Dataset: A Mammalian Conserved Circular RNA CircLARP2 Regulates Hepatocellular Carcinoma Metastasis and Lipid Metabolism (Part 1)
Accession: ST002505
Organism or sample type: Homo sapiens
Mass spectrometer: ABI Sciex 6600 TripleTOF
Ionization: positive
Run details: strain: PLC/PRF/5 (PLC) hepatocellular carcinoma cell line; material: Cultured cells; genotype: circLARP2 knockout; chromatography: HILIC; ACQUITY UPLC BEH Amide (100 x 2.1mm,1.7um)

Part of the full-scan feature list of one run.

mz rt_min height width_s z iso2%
192.157 0.99 4.0e3 12 - -
265.071 0.99 3.5e3 6 - -
270.314 0.99 3.4e3 14 - -
446.288 0.99 2.7e3 5 - -
272.259 0.99 2.4e3 6 - -
356.063 1.00 1.8e4 11 - -
363.329 1.00 5.3e3 8 - -
265.066 1.00 2.9e3 8 - -
245.099 1.00 2.3e3 11 - -
122.679 1.01 1.1e4 7 - -
151.096 1.01 6.6e3 11 - -
147.076 1.01 4.8e3 7 - -
259.279 1.01 3.2e3 9 - -
766.562 1.01 2.5e3 14 1 -
133.085 1.02 1.4e4 17 - -
106.028 1.02 7.8e3 8 - -
96.043 1.02 7.5e3 8 - -
248.244 1.02 3.1e3 12 - -
89.061 1.02 2.9e3 11 - -
719.573 1.02 2.7e3 3 - -
718.573 1.02 2.6e3 5 - -
77.013 1.02 2.5e3 8 - -
747.599 1.02 2.3e3 6 - -
98.024 1.02 2.3e3 5 - -
78.033 1.03 1.8e4 8 1 -
223.142 1.03 6.6e3 7 - -
124.085 1.03 5.6e3 8 - -
105.044 1.03 5.4e3 6 - -
353.043 1.03 4.6e3 6 - -
387.263 1.03 3.6e3 10 - -
207.124 1.03 3.0e3 14 - -
426.353 1.03 2.8e3 11 - -
809.575 1.03 2.7e3 10 - -
526.429 1.03 2.7e3 6 - -
241.152 1.03 2.6e3 8 - -
287.310 1.03 2.5e3 7 - -
244.261 1.04 3.8e3 4 - -
335.105 1.04 3.5e3 16 - -
219.130 1.04 2.8e3 9 - -
184.132 1.05 1.4e4 10 - -
357.085 1.05 4.6e3 6 - -
349.178 1.05 2.6e3 10 - -
286.105 1.06 2.8e3 9 - -
702.556 1.06 2.4e3 48 - -
345.226 1.07 5.4e3 7 - -
146.059 1.07 3.6e3 16 - -
334.292 1.07 3.2e3 16 - -
312.322 1.07 2.6e3 9 - -
286.311 1.08 5.9e3 5 - -
156.137 1.08 3.0e3 9 - -
784.576 1.08 3.0e3 5 1 -
231.095 1.08 2.5e3 6 - -
265.108 1.08 2.2e3 8 - -
102.054 1.10 1.4e4 13 - -
291.271 1.10 8.4e3 20 - -
60.044 1.10 6.1e3 15 - -
341.302 1.10 5.8e3 10 - -
257.102 1.10 4.5e3 10 - -
354.334 1.10 4.2e3 7 1 -
476.306 1.10 3.7e3 9 - -
219.173 1.10 3.0e3 9 - -
219.133 1.10 2.9e3 11 - -
277.104 1.10 2.9e3 11 - -
261.129 1.12 1.3e4 14 - -
177.111 1.12 7.4e3 24 - -
285.097 1.12 5.0e3 11 - -
256.172 1.13 6.1e3 14 - -
389.253 1.13 4.9e3 11 - -
400.378 1.13 2.7e3 8 1 -
221.137 1.13 2.3e3 16 - -
404.336 1.14 2.9e3 5 - -
329.313 1.14 2.9e3 5 - -
402.393 1.15 3.4e3 7 1 -
485.499 1.15 2.4e3 13 - -
270.277 1.15 2.2e3 39 - -
339.340 1.16 6.4e3 4 - -
114.090 1.16 3.5e3 40 - -
399.024 1.16 3.5e3 20 - -
284.292 1.16 3.4e3 8 - -
377.042 1.16 2.8e3 10 - -
89.070 1.16 2.5e3 88 - -
139.111 1.16 2.4e3 14 - -
192.161 1.18 3.1e3 9 - -
374.359 1.19 1.5e4 7 1 -
432.274 1.19 1.1e4 10 - -
125.069 1.19 8.0e3 12 - -
301.369 1.19 4.5e3 7 - -
98.022 1.19 3.3e3 8 - -
260.112 1.19 2.7e3 21 - -
100.075 1.19 2.3e3 12 - -
115.051 1.20 4.2e3 9 - -
192.157 1.20 2.6e3 5 - -
124.086 1.21 6.1e3 10 - -
218.090 1.21 5.3e3 7 - -
148.038 1.21 4.8e3 30 - -
706.535 1.21 3.7e3 15 - -
157.097 1.21 3.4e3 8 - -
718.532 1.21 2.7e3 14 - -
296.133 1.22 3.7e3 6 - -
152.070 1.22 2.6e3 3 - -
